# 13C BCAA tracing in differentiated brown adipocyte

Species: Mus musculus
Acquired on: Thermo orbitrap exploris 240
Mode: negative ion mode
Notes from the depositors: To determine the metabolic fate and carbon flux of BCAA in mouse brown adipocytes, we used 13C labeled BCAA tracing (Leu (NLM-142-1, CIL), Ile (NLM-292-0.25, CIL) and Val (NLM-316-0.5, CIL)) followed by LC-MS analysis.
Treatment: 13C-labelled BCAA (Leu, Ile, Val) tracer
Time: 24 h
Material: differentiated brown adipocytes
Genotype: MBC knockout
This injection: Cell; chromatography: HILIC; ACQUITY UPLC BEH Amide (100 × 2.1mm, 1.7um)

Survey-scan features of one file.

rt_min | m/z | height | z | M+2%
2.00 | 286.006 | 8.4e4 | - | -
2.00 | 169.087 | 7.9e4 | - | -
2.00 | 202.054 | 7.9e4 | - | -
2.00 | 327.021 | 7.3e4 | - | -
2.01 | 154.991 | 7.7e5 | 1 | 45
2.01 | 164.035 | 6.5e5 | - | -
2.01 | 175.018 | 5.6e5 | - | -
2.01 | 276.030 | 5.3e5 | 1 | 13
2.01 | 134.047 | 5.2e5 | - | -
2.01 | 165.067 | 5.1e5 | - | -
2.01 | 281.124 | 5.1e5 | 1 | -
2.01 | 163.018 | 4.7e5 | - | -
2.01 | 296.082 | 4.7e5 | 1 | -
2.01 | 193.017 | 4.5e5 | - | -
2.01 | 163.040 | 2.9e5 | - | -
2.01 | 414.887 | 2.8e5 | 1 | -
2.01 | 85.029 | 2.5e5 | - | -
2.01 | 80.917 | 2.4e5 | - | -
2.01 | 202.089 | 2.2e5 | - | -
2.01 | 255.961 | 2.2e5 | - | -
2.01 | 175.025 | 2.1e5 | - | -
2.01 | 287.045 | 1.6e5 | - | -
2.01 | 374.949 | 1.5e5 | - | -
2.01 | 153.982 | 1.4e5 | - | -
2.01 | 233.979 | 1.4e5 | - | -
2.01 | 162.020 | 1.3e5 | - | -
2.01 | 155.947 | 1.3e5 | - | -
2.01 | 209.084 | 1.3e5 | - | -
2.01 | 239.023 | 1.3e5 | - | -
2.01 | 285.182 | 1.2e5 | - | -
2.01 | 257.016 | 1.2e5 | - | -
2.01 | 287.223 | 1.2e5 | - | -
2.01 | 150.023 | 1.2e5 | - | -
2.01 | 203.056 | 1.1e5 | - | -
2.01 | 223.028 | 1.1e5 | - | -
2.01 | 249.098 | 1.0e5 | - | -
2.01 | 234.976 | 1.0e5 | - | -
2.01 | 161.036 | 1.0e5 | - | -
2.01 | 236.166 | 8.9e4 | - | -
2.01 | 483.173 | 8.6e4 | - | -
2.01 | 113.027 | 8.6e4 | - | -
2.01 | 207.103 | 8.5e4 | - | -
2.01 | 315.254 | 8.0e4 | - | -
2.01 | 159.030 | 8.0e4 | - | -
2.01 | 176.984 | 7.7e4 | - | -
2.01 | 254.907 | 7.7e4 | - | -
2.01 | 474.908 | 7.5e4 | - | -
2.01 | 353.233 | 7.3e4 | - | -
2.01 | 370.868 | 6.8e4 | - | -
2.03 | 325.185 | 7.2e5 | 1 | 9
2.03 | 311.169 | 6.2e5 | - | -
2.03 | 149.046 | 4.6e5 | - | -
2.03 | 340.107 | 4.1e5 | - | -
2.03 | 202.070 | 3.7e5 | - | -
2.03 | 297.153 | 3.5e5 | - | -
2.03 | 203.074 | 3.4e5 | - | -
2.03 | 281.249 | 2.6e5 | 1 | -
2.03 | 287.089 | 2.5e5 | - | -
2.03 | 339.200 | 2.3e5 | - | -
2.03 | 184.029 | 2.2e5 | - | -
2.03 | 270.935 | 2.2e5 | - | -
2.03 | 193.026 | 2.0e5 | - | -
2.03 | 203.087 | 2.0e5 | - | -
2.03 | 159.103 | 1.9e5 | - | -
2.03 | 78.919 | 1.9e5 | - | -
2.03 | 216.107 | 1.8e5 | - | -
2.03 | 230.024 | 1.8e5 | - | -
2.03 | 235.182 | 1.7e5 | - | -
2.03 | 213.088 | 1.6e5 | - | -
2.03 | 267.054 | 1.6e5 | - | -
2.03 | 273.128 | 1.2e5 | - | -
2.03 | 113.036 | 1.2e5 | - | -
2.03 | 487.328 | 1.2e5 | - | -
2.03 | 419.131 | 1.1e5 | - | -
2.03 | 348.283 | 1.1e5 | - | -
2.03 | 245.140 | 1.1e5 | - | -
2.03 | 227.165 | 1.0e5 | - | -
2.03 | 207.051 | 1.0e5 | - | -
2.03 | 222.098 | 8.8e4 | - | -
2.03 | 136.991 | 8.6e4 | - | -
2.03 | 297.244 | 8.6e4 | - | -
2.03 | 182.046 | 8.5e4 | - | -
2.03 | 429.265 | 8.3e4 | - | -
2.03 | 241.091 | 8.2e4 | - | -
2.03 | 201.067 | 8.0e4 | - | -
2.03 | 208.028 | 7.2e4 | - | -
2.03 | 136.007 | 7.0e4 | - | -
2.04 | 177.040 | 8.2e5 | - | -
2.04 | 293.176 | 6.8e5 | 1 | -
2.04 | 151.065 | 4.9e5 | - | -
2.04 | 396.931 | 3.9e5 | - | -
2.04 | 288.951 | 2.9e5 | - | -
2.04 | 267.091 | 2.7e5 | - | -
2.04 | 330.902 | 2.2e5 | - | -
2.04 | 166.062 | 1.9e5 | - | -
2.04 | 175.043 | 1.8e5 | - | -
2.04 | 374.245 | 1.7e5 | - | -
2.04 | 126.020 | 1.0e5 | - | -
2.04 | 256.958 | 9.3e4 | - | -
2.04 | 99.020 | 7.3e4 | - | -
2.04 | 269.212 | 7.3e4 | - | -
2.04 | 108.013 | 6.8e4 | - | -
2.06 | 113.024 | 1.0e6 | - | -
2.06 | 148.041 | 4.1e5 | - | -
2.06 | 129.014 | 4.1e5 | - | -
2.06 | 260.000 | 3.0e5 | - | -
2.06 | 248.000 | 2.5e5 | - | -
2.06 | 275.086 | 2.2e5 | - | -
2.06 | 434.266 | 2.2e5 | - | -
2.06 | 151.056 | 2.1e5 | - | -
2.06 | 412.905 | 1.9e5 | - | -
2.06 | 158.977 | 1.3e5 | - | -
2.06 | 474.854 | 1.2e5 | - | -
2.06 | 133.996 | 1.1e5 | - | -
2.06 | 187.098 | 1.1e5 | - | -
2.06 | 430.861 | 9.1e4 | - | -
2.06 | 496.890 | 8.3e4 | - | -
2.06 | 265.148 | 8.3e4 | - | -
2.06 | 202.063 | 7.4e4 | - | -
2.06 | 512.864 | 7.3e4 | - | -
2.06 | 222.070 | 7.3e4 | - | -
2.06 | 228.205 | 7.1e4 | - | -
2.07 | 183.087 | 9.2e5 | - | -
2.07 | 151.058 | 5.3e5 | - | -
2.07 | 151.040 | 3.2e5 | - | -
2.07 | 208.083 | 2.8e5 | - | -
2.07 | 117.036 | 2.3e5 | - | -
2.07 | 152.006 | 2.0e5 | - | -
2.07 | 112.015 | 1.6e5 | - | -
2.07 | 167.035 | 1.2e5 | - | -
2.07 | 233.067 | 1.1e5 | - | -
2.07 | 194.054 | 1.1e5 | - | -
2.07 | 160.974 | 1.1e5 | - | -
2.07 | 330.956 | 1.1e5 | - | -
2.07 | 207.005 | 1.0e5 | - | -
2.07 | 152.986 | 1.0e5 | - | -
2.07 | 195.041 | 9.1e4 | - | -
2.07 | 282.065 | 9.0e4 | - | -
2.07 | 243.054 | 8.0e4 | - | -
2.07 | 130.015 | 7.9e4 | - | -
2.07 | 173.118 | 7.8e4 | - | -
2.07 | 212.028 | 7.6e4 | - | -
2.07 | 202.093 | 7.4e4 | - | -
2.07 | 275.057 | 6.8e4 | - | -
2.09 | 71.014 | 7.3e5 | - | -
2.09 | 168.067 | 5.3e5 | - | -
2.09 | 215.023 | 3.0e5 | - | -
2.09 | 226.043 | 2.3e5 | - | -
2.09 | 156.001 | 1.8e5 | - | -
2.09 | 199.978 | 1.7e5 | - | -
2.09 | 295.140 | 1.3e5 | - | -
2.09 | 84.009 | 1.2e5 | - | -
2.09 | 170.046 | 9.9e4 | - | -
2.09 | 398.266 | 9.7e4 | - | -
2.09 | 309.065 | 8.0e4 | - | -
2.09 | 222.953 | 7.8e4 | - | -
2.09 | 202.098 | 6.8e4 | - | -
2.10 | 99.009 | 5.5e5 | 1 | -
2.10 | 88.040 | 3.1e5 | - | -
2.10 | 308.135 | 1.8e5 | - | -
2.10 | 336.910 | 1.6e5 | - | -
2.10 | 74.025 | 1.6e5 | - | -
2.10 | 153.004 | 1.2e5 | - | -
2.10 | 149.025 | 1.2e5 | - | -
2.10 | 370.954 | 1.1e5 | - | -
2.10 | 195.051 | 9.9e4 | - | -
2.10 | 156.005 | 9.2e4 | - | -
2.12 | 72.993 | 5.9e5 | - | -
2.12 | 375.311 | 2.0e5 | - | -
2.12 | 103.004 | 2.0e5 | - | -
2.12 | 234.098 | 1.8e5 | - | -
2.12 | 144.030 | 1.7e5 | - | -
2.12 | 314.982 | 1.6e5 | - | -
2.12 | 194.049 | 1.1e5 | - | -
2.12 | 126.031 | 1.1e5 | - | -
2.12 | 397.930 | 7.6e4 | - | -
2.13 | 285.011 | 4.5e5 | - | -
2.13 | 292.977 | 2.8e5 | - | -
2.13 | 307.047 | 2.6e5 | - | -
2.13 | 352.938 | 1.2e5 | - | -
2.13 | 231.087 | 1.2e5 | - | -
2.13 | 292.192 | 1.1e5 | - | -
2.13 | 179.071 | 8.2e4 | - | -
2.13 | 556.857 | 7.8e4 | - | -
2.13 | 207.033 | 7.2e4 | - | -
2.15 | 177.040 | 7.9e5 | 1 | 14
2.15 | 347.280 | 3.5e5 | - | -
2.15 | 178.051 | 2.8e5 | - | -
2.15 | 112.023 | 2.4e5 | - | -
2.15 | 161.046 | 2.1e5 | - | -
2.15 | 98.025 | 1.9e5 | - | -
2.15 | 136.108 | 1.7e5 | - | -
2.15 | 276.943 | 1.2e5 | - | -
2.15 | 163.061 | 1.1e5 | - | -
2.15 | 147.045 | 9.3e4 | - | -
2.15 | 269.249 | 8.4e4 | - | -
2.15 | 151.052 | 8.2e4 | - | -
2.15 | 194.940 | 8.0e4 | - | -
2.15 | 116.072 | 7.5e4 | - | -
2.16 | 131.035 | 9.6e5 | 1 | -
2.16 | 107.050 | 6.9e5 | - | -
2.16 | 161.003 | 6.0e5 | - | -
2.16 | 137.046 | 3.5e5 | - | -
2.16 | 237.062 | 3.1e5 | - | -
2.16 | 117.019 | 2.8e5 | - | -
2.16 | 233.010 | 2.1e5 | - | -
2.16 | 265.075 | 1.9e5 | - | -
2.16 | 509.289 | 1.8e5 | - | -
2.16 | 106.042 | 1.7e5 | - | -
2.16 | 103.040 | 1.3e5 | - | -
2.16 | 197.012 | 1.2e5 | - | -
2.16 | 196.025 | 1.2e5 | - | -
2.16 | 147.030 | 1.0e5 | - | -
2.16 | 234.008 | 1.0e5 | - | -
2.16 | 160.025 | 8.7e4 | - | -
2.16 | 143.071 | 7.9e4 | - | -
2.16 | 96.009 | 7.6e4 | - | -
2.16 | 95.976 | 7.5e4 | - | -
2.16 | 114.028 | 7.0e4 | - | -
2.17 | 202.084 | 6.0e5 | - | -
2.17 | 174.955 | 5.2e5 | - | -
2.17 | 151.064 | 4.8e5 | 1 | -
2.17 | 149.046 | 4.6e5 | - | -
2.17 | 374.894 | 4.0e5 | 1 | -
2.17 | 227.202 | 3.3e5 | - | -
2.17 | 336.964 | 2.9e5 | - | -
2.17 | 253.021 | 2.8e5 | - | -
2.17 | 373.296 | 2.7e5 | 1 | -
2.17 | 199.171 | 2.2e5 | - | -
2.17 | 365.117 | 1.9e5 | - | -
2.17 | 238.093 | 1.9e5 | - | -
2.17 | 315.927 | 1.6e5 | - | -
2.17 | 294.120 | 1.5e5 | - | -
2.17 | 206.021 | 1.2e5 | - | -
2.17 | 95.025 | 1.2e5 | - | -
2.17 | 319.011 | 1.1e5 | - | -
2.17 | 127.015 | 1.0e5 | - | -
2.17 | 200.002 | 9.2e4 | - | -
2.17 | 305.023 | 7.9e4 | - | -
2.17 | 136.040 | 7.5e4 | - | -
2.17 | 264.109 | 7.0e4 | - | -
2.17 | 337.024 | 6.8e4 | - | -
2.19 | 122.033 | 9.0e5 | - | -
2.19 | 392.905 | 1.9e5 | - | -
2.19 | 327.130 | 1.9e5 | - | -
2.19 | 184.062 | 1.9e5 | - | -
2.19 | 305.045 | 1.5e5 | - | -
2.19 | 293.946 | 1.1e5 | - | -
2.19 | 103.031 | 1.1e5 | - | -
2.19 | 316.983 | 9.5e4 | - | -
2.19 | 204.088 | 9.1e4 | - | -
2.20 | 309.071 | 4.5e5 | - | -
2.20 | 157.123 | 3.1e5 | - | -
2.20 | 215.014 | 2.6e5 | - | -
2.20 | 171.139 | 2.0e5 | - | -
2.20 | 365.011 | 1.9e5 | - | -
2.20 | 338.964 | 1.4e5 | - | -
2.20 | 391.073 | 1.3e5 | - | -
2.20 | 241.217 | 1.2e5 | - | -
2.20 | 369.091 | 9.7e4 | - | -
2.20 | 169.027 | 9.5e4 | - | -
2.20 | 195.008 | 8.9e4 | - | -
2.20 | 118.993 | 7.4e4 | - | -
2.20 | 173.082 | 7.3e4 | - | -
2.20 | 109.041 | 7.0e4 | - | -
2.22 | 288.092 | 5.5e5 | - | -
2.22 | 213.017 | 5.3e5 | - | -
2.22 | 235.082 | 4.3e5 | - | -
2.22 | 156.991 | 3.8e5 | - | -
2.22 | 295.104 | 2.7e5 | - | -
2.22 | 214.049 | 1.5e5 | - | -
2.22 | 273.073 | 1.5e5 | - | -
2.22 | 201.017 | 1.3e5 | - | -
2.22 | 195.014 | 1.2e5 | - | -
2.22 | 145.087 | 1.2e5 | - | -
2.22 | 282.087 | 9.3e4 | - | -
2.22 | 226.013 | 9.2e4 | - | -
2.22 | 294.943 | 8.8e4 | - | -
2.22 | 251.006 | 7.2e4 | - | -
2.22 | 307.134 | 7.1e4 | - | -
2.22 | 143.108 | 7.1e4 | - | -
2.23 | 202.073 | 6.1e5 | - | -
2.23 | 116.973 | 2.2e5 | - | -
2.23 | 208.935 | 9.6e4 | - | -
2.23 | 339.094 | 8.9e4 | - | -
2.23 | 108.022 | 8.0e4 | - | -
2.23 | 311.902 | 7.4e4 | - | -
2.23 | 272.991 | 7.0e4 | - | -
2.25 | 271.059 | 2.3e5 | - | -
2.25 | 96.960 | 1.9e5 | - | -
2.25 | 138.971 | 1.2e5 | - | -
2.25 | 325.045 | 1.1e5 | - | -
2.25 | 195.088 | 8.5e4 | - | -
2.25 | 225.015 | 7.4e4 | - | -
2.25 | 118.970 | 7.2e4 | - | -
2.25 | 303.103 | 7.2e4 | - | -
2.26 | 253.000 | 6.9e5 | - | -
2.26 | 171.997 | 4.5e5 | - | -
2.26 | 306.131 | 4.4e5 | - | -
2.26 | 202.087 | 3.3e5 | - | -
2.26 | 399.071 | 2.0e5 | - | -
2.26 | 79.957 | 1.9e5 | - | -
2.26 | 364.983 | 1.8e5 | - | -
2.26 | 213.077 | 1.4e5 | - | -
2.26 | 224.020 | 7.0e4 | - | -
2.28 | 228.956 | 2.3e5 | - | -
2.28 | 113.991 | 2.0e5 | - | -
2.28 | 202.069 | 1.7e5 | - | -
2.28 | 357.082 | 1.7e5 | - | -
2.28 | 340.952 | 1.3e5 | - | -
2.28 | 230.953 | 7.3e4 | - | -
2.29 | 373.021 | 1.6e5 | - | -
2.29 | 202.090 | 1.3e5 | - | -
2.29 | 229.072 | 8.4e4 | - | -
2.30 | 191.013 | 7.6e5 | 1 | -
2.30 | 255.975 | 6.7e5 | - | -
2.30 | 264.048 | 4.6e5 | - | -
2.30 | 277.013 | 1.8e5 | - | -
2.30 | 408.113 | 1.4e5 | - | -
2.30 | 170.991 | 1.2e5 | - | -
2.32 | 271.949 | 1.1e5 | - | -
2.32 | 270.073 | 9.9e4 | - | -
2.32 | 198.980 | 9.5e4 | - | -
2.32 | 216.991 | 8.0e4 | - | -
2.32 | 283.020 | 7.9e4 | - | -
2.32 | 121.033 | 7.3e4 | - | -
2.33 | 261.038 | 9.5e5 | 1 | -
2.33 | 179.989 | 5.9e5 | - | -
2.33 | 163.040 | 2.7e5 | 1 | -
2.33 | 121.031 | 2.2e5 | - | -
2.33 | 328.125 | 2.1e5 | - | -
2.33 | 245.114 | 1.5e5 | - | -
2.33 | 381.059 | 1.4e5 | - | -
2.34 | 407.109 | 7.4e5 | - | -
2.34 | 325.151 | 5.0e5 | 1 | -
2.34 | 149.046 | 4.9e5 | - | -
2.34 | 143.992 | 2.7e5 | - | -
2.34 | 225.982 | 1.9e5 | - | -
2.34 | 271.082 | 1.1e5 | - | -
2.34 | 317.099 | 7.9e4 | - | -
2.36 | 349.104 | 7.3e5 | 1 | -
2.36 | 185.022 | 3.9e5 | - | -
2.36 | 87.045 | 2.0e5 | - | -
2.36 | 323.054 | 1.2e5 | - | -
2.36 | 238.991 | 9.6e4 | - | -
2.36 | 235.974 | 9.5e4 | - | -
2.36 | 231.099 | 8.1e4 | - | -
2.37 | 202.073 | 5.0e5 | - | -
2.37 | 236.994 | 2.7e5 | - | -
2.37 | 299.077 | 2.1e5 | - | -
2.37 | 298.078 | 1.7e5 | - | -
2.37 | 212.041 | 1.6e5 | - | -
2.37 | 187.019 | 1.2e5 | - | -
2.37 | 181.039 | 9.2e4 | - | -
2.37 | 316.036 | 8.6e4 | - | -
2.37 | 252.968 | 7.1e4 | - | -
2.39 | 181.000 | 2.9e5 | - | -
2.39 | 113.991 | 2.6e5 | - | -
2.39 | 329.088 | 7.7e4 | - | -
2.39 | 297.119 | 6.8e4 | - | -
2.40 | 206.007 | 2.2e5 | - | -
2.40 | 119.017 | 1.7e5 | - | -
2.40 | 204.036 | 9.3e4 | - | -
2.40 | 143.071 | 7.8e4 | - | -
2.41 | 163.040 | 3.5e5 | - | -
2.41 | 79.957 | 2.0e5 | - | -
2.41 | 268.079 | 9.2e4 | - | -
2.43 | 217.017 | 1.2e5 | - | -
2.43 | 228.028 | 1.0e5 | - | -
2.43 | 241.060 | 9.3e4 | - | -
2.44 | 113.991 | 2.9e5 | - | -
2.44 | 219.990 | 1.9e5 | - | -
2.44 | 166.015 | 1.4e5 | - | -
2.44 | 219.006 | 1.0e5 | - | -
2.44 | 205.083 | 1.0e5 | - | -
2.44 | 351.220 | 7.1e4 | - | -
2.45 | 203.033 | 8.9e5 | - | -
2.45 | 94.981 | 5.4e5 | - | -
2.45 | 163.040 | 3.2e5 | - | -
2.45 | 285.036 | 8.3e4 | - | -
2.45 | 184.036 | 7.4e4 | - | -
2.47 | 211.028 | 2.0e5 | - | -
2.47 | 265.047 | 1.8e5 | - | -
2.47 | 114.995 | 1.5e5 | - | -
2.47 | 255.047 | 1.2e5 | - | -
2.47 | 167.997 | 9.6e4 | - | -
2.47 | 279.987 | 8.4e4 | - | -
2.48 | 130.014 | 2.5e5 | - | -
2.48 | 193.072 | 1.6e5 | - | -
2.48 | 151.058 | 1.1e5 | - | -
2.48 | 109.942 | 7.5e4 | - | -
2.50 | 268.021 | 3.2e5 | - | -
2.50 | 225.098 | 2.3e5 | - | -
2.50 | 181.018 | 1.3e5 | - | -
2.50 | 97.041 | 1.2e5 | - | -
2.50 | 229.049 | 7.8e4 | - | -
2.51 | 219.095 | 9.2e4 | - | -
2.51 | 183.049 | 9.1e4 | - | -
2.52 | 253.093 | 2.3e5 | - | -
2.54 | 165.019 | 7.5e5 | - | -
